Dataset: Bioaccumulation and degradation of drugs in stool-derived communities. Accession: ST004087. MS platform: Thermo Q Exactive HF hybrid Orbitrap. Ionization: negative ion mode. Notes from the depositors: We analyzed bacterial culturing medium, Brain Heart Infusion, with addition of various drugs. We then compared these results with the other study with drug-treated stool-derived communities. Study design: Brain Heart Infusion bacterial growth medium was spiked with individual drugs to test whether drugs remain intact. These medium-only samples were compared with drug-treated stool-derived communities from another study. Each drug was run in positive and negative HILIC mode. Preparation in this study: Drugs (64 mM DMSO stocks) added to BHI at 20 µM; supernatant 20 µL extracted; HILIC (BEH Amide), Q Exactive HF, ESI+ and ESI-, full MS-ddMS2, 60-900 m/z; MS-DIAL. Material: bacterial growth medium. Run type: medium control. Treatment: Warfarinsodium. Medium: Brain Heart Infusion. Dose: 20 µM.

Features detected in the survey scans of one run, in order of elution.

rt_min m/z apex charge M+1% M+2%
2.55 287.068 1.5e5 - - -
2.55 397.220 1.4e5 - - -
2.55 611.156 1.3e5 - - -
2.55 399.985 1.2e6 - - -
2.55 116.920 1.1e6 1 10 -
2.55 101.933 8.6e5 - - -
2.55 467.972 7.4e5 - - -
2.55 535.960 6.1e5 - - -
2.55 299.122 5.8e5 - - -
2.55 603.948 5.5e5 - - -
2.55 475.181 4.2e5 - - -
2.55 98.938 3.8e5 - - -
2.55 671.936 3.5e5 - - -
2.55 272.162 3.0e5 - - -
2.55 739.923 2.6e5 - - -
2.55 117.918 2.5e5 - - -
2.55 156.077 1.8e5 - - -
2.55 489.236 1.7e5 - - -
2.55 553.231 1.3e5 - - -
2.56 285.107 4.1e5 - - -
2.56 316.188 3.8e5 - - -
2.56 297.070 2.4e5 - - -
2.56 129.936 2.3e5 - - -
2.56 574.225 2.0e5 - - -
2.56 360.128 2.0e5 - - -
2.57 227.077 1.4e6 - - -
2.57 506.237 1.4e6 1 20 -
2.57 219.081 1.3e6 - - -
2.57 602.284 7.1e5 1 38 -
2.57 499.205 7.0e5 - - -
2.57 356.146 6.2e5 - - -
2.57 473.208 5.7e5 1 30 -
2.57 223.083 4.0e5 - - -
2.57 201.981 3.8e5 - - -
2.57 358.199 3.7e5 - - -
2.57 370.162 3.5e5 - - -
2.57 338.134 3.2e5 - - -
2.57 551.010 3.1e5 - - -
2.57 512.272 2.9e5 - - -
2.57 125.024 2.8e5 - - -
2.57 143.118 2.7e5 - - -
2.57 569.258 2.6e5 - - -
2.57 305.018 2.5e5 - - -
2.57 443.179 2.4e5 - - -
2.57 209.066 2.3e5 - - -
2.57 184.072 1.5e5 - - -
2.57 165.040 1.4e5 - - -
2.57 372.214 1.4e5 - - -
2.57 521.187 1.3e5 - - -
2.57 299.098 1.3e6 - - -
2.57 411.199 9.9e5 - - -
2.57 131.034 9.5e5 - - -
2.57 381.188 8.8e5 - - -
2.57 124.006 8.7e5 - - -
2.57 347.047 8.5e5 - - -
2.57 284.162 8.2e5 - - -
2.57 415.035 5.5e5 - - -
2.57 399.144 5.4e5 - - -
2.57 201.051 4.5e5 - - -
2.57 369.214 3.6e5 - - -
2.57 483.023 3.4e5 - - -
2.57 340.125 2.8e5 - - -
2.57 95.013 2.4e5 - - -
2.57 171.040 2.2e5 - - -
2.57 379.172 1.7e5 - - -
2.58 338.110 1.1e6 - - -
2.58 77.024 1.0e6 - - -
2.58 77.026 9.4e5 - - -
2.58 129.032 7.2e5 - - -
2.58 170.045 6.9e5 - - -
2.58 132.029 6.5e5 - - -
2.58 173.056 6.1e5 - - -
2.58 326.109 4.4e5 - - -
2.58 393.188 3.0e5 - - -
2.58 327.131 2.6e5 - - -
2.58 200.056 1.9e5 - - -
2.59 251.104 1.5e6 - - -
2.59 87.008 1.4e6 - - -
2.59 188.056 1.4e6 - - -
2.59 293.114 1.3e6 - - -
2.59 249.091 1.3e6 - - -
2.59 115.003 1.0e6 - - -
2.59 346.162 1.0e6 - - -
2.59 332.183 9.6e5 - - -
2.59 279.099 9.0e5 - - -
2.59 144.029 8.6e5 - - -
2.59 217.029 7.6e5 - - -
2.59 193.071 6.1e5 - - -
2.59 204.051 5.4e5 - - -
2.59 371.266 5.0e5 - - -
2.59 202.108 4.7e5 - - -
2.59 218.067 4.1e5 - - -
2.59 176.056 4.0e5 - - -
2.59 61.987 3.8e5 - - -
2.59 114.055 3.7e5 - - -
2.59 117.928 2.9e5 - - -
2.59 352.150 2.7e5 - - -
2.59 126.019 2.6e5 - - -
2.59 416.131 2.5e5 - - -
2.59 222.077 2.1e5 - - -
